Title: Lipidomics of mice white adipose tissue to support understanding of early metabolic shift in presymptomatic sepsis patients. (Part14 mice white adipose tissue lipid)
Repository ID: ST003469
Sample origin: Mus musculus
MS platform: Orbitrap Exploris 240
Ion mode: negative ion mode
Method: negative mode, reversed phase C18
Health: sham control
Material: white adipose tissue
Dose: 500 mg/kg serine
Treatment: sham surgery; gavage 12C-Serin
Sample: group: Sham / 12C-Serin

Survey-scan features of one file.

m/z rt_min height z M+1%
513.169 11.02 6.3e4 - -
817.507 11.02 6.2e4 - -
783.337 11.02 6.0e4 - -
704.515 11.03 4.0e5 - -
781.338 11.03 3.9e5 - -
491.359 11.03 1.0e5 1 38
265.148 11.03 7.2e4 - -
774.345 11.04 1.7e5 - -
695.483 11.04 1.6e5 1 67
872.497 11.04 1.5e5 - -
1025.162 11.04 1.3e5 1 95
743.138 11.04 1.2e5 - -
1132.135 11.04 6.3e4 1 103
651.476 11.04 6.1e4 - -
203.087 11.05 1.5e5 - -
252.997 11.05 9.4e4 - -
878.513 11.05 7.5e4 - -
799.347 11.06 2.0e5 - -
821.350 11.06 1.2e5 - -
1071.167 11.06 8.7e4 1 105
607.328 11.06 7.6e4 - -
810.526 11.07 2.4e5 1 49
800.497 11.07 6.6e4 - -
1028.161 11.08 8.2e4 1 52
775.349 11.08 8.2e4 - -
257.819 11.09 2.0e5 - -
1073.167 11.09 9.4e4 1 62
955.121 11.09 6.2e4 - -
940.484 11.11 9.5e4 - -
259.816 11.11 7.6e4 - -
873.500 11.11 7.5e4 - -
856.606 11.13 1.5e5 1 54
212.911 11.13 8.3e4 - -
750.544 11.14 1.5e5 1 54
223.840 11.14 1.1e5 - -
774.544 11.15 2.1e5 - -
775.547 11.18 1.1e5 1 31
768.554 11.22 1.1e5 1 51
212.911 11.25 1.1e5 - -
844.607 11.38 5.8e4 1 62
